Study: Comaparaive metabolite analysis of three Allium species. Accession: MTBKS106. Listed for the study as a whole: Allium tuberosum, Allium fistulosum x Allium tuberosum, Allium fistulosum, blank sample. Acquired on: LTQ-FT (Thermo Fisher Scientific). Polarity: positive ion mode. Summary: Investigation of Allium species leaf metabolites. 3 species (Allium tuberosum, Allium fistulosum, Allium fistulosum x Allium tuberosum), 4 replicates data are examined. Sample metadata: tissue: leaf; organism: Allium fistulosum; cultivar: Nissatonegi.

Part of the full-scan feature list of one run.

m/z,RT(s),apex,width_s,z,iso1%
770.582,3235,7.2e4,27,1,48
381.036,3235,4.0e4,15,-,-
378.040,3235,4.0e4,29,-,-
1361.837,3235,2.6e4,27,1,75
889.239,3235,1.5e4,86,-,-
591.501,3237,3.1e4,27,-,-
642.201,3237,1.9e4,48,-,-
784.599,3239,2.8e4,31,1,47
378.029,3242,3.6e4,22,-,-
642.521,3242,1.4e4,14,-,-
1139.623,3246,3.6e4,74,1,61
1126.695,3246,3.2e4,73,-,-
814.992,3246,2.1e4,38,-,-
641.517,3247,3.8e4,22,-,-
282.277,3247,1.4e4,12,-,-
818.988,3247,1.4e4,33,-,-
816.219,3247,1.3e4,60,-,-
982.654,3249,4.9e4,21,1,55
792.248,3249,2.5e4,71,-,-
1088.331,3249,2.2e4,75,-,-
940.289,3249,2.1e4,74,-,-
611.159,3249,1.3e4,52,-,-
1012.313,3251,8.2e4,73,-,-
1014.310,3251,5.1e4,75,-,-
996.669,3251,2.0e4,21,-,-
1016.308,3251,1.5e4,40,-,-
1124.651,3253,7.0e4,77,-,-
851.257,3253,4.8e4,73,-,-
1123.719,3253,3.6e4,9,-,-
1271.739,3253,2.5e4,38,-,-
1142.668,3253,2.1e4,75,-,-
609.240,3253,1.4e4,26,-,-
609.314,3253,1.4e4,26,-,-
891.284,3253,1.3e4,51,-,-
1086.332,3254,3.2e4,71,-,-
1089.331,3254,1.8e4,41,-,-
813.376,3254,1.5e4,31,-,-
1013.313,3256,7.3e4,71,-,-
864.273,3256,6.2e4,73,-,-
938.292,3256,3.7e4,73,1,88
1015.310,3256,2.7e4,73,-,-
1004.252,3256,2.1e4,58,-,-
850.236,3256,1.6e4,69,1,50
235.175,3256,1.6e4,38,-,-
1146.336,3256,1.6e4,28,-,-
594.159,3256,1.5e4,41,-,-
1123.593,3256,1.4e4,24,-,-
1388.856,3258,2.0e4,19,-,-
941.290,3258,1.7e4,14,-,-
1272.742,3258,1.6e4,36,-,-
796.598,3259,9.3e4,31,1,47
924.277,3259,5.5e4,71,-,-
1021.224,3259,4.6e4,60,1,57
791.252,3259,3.2e4,67,-,-
801.553,3259,3.1e4,28,1,42
739.357,3259,1.6e4,63,-,-
583.407,3259,1.3e4,35,-,-
617.517,3261,3.6e4,26,1,42
810.615,3261,2.6e4,21,-,-
1139.697,3261,2.4e4,73,-,-
816.989,3261,2.1e4,41,-,-
1123.755,3263,1.9e4,65,1,71
849.626,3263,1.5e4,21,-,-
1125.654,3265,2.4e4,70,-,-
1387.852,3265,2.3e4,30,-,-
1199.703,3265,2.1e4,21,-,-
779.234,3265,1.9e4,70,3,120
1133.753,3265,1.4e4,18,-,-
378.040,3266,4.2e4,14,1,27
810.903,3266,3.5e4,58,-,-
470.359,3266,2.6e4,77,-,-
311.995,3266,1.9e4,14,-,-
1002.292,3266,1.7e4,73,1,79
650.126,3266,1.5e4,51,-,-
629.185,3266,1.5e4,30,-,-
1111.635,3268,2.3e4,19,-,-
853.253,3268,1.8e4,81,-,-
615.395,3268,1.6e4,21,1,52
599.431,3270,5.3e4,21,-,-
599.371,3270,1.7e4,16,-,-
811.619,3270,1.4e4,26,-,-
1209.709,3272,3.2e4,18,1,100
1110.631,3272,2.2e4,21,2,127
998.296,3273,8.3e4,78,1,85
601.427,3273,7.4e4,18,1,51
565.406,3273,3.1e4,18,1,53
601.408,3273,2.3e4,16,-,-
1147.336,3273,1.4e4,60,-,-
865.272,3275,4.1e4,73,-,-
649.127,3275,3.6e4,70,-,-
629.185,3275,1.7e4,28,-,-
643.212,3277,6.0e4,73,-,-
1087.333,3277,2.8e4,73,-,-
1012.281,3277,1.5e4,34,-,-
280.249,3279,1.6e4,68,-,-
866.268,3281,2.5e4,75,-,-
782.574,3282,2.5e4,23,-,-
642.224,3282,1.8e4,33,1,58
701.400,3282,1.6e4,70,-,-
1123.648,3284,1.0e5,78,-,-
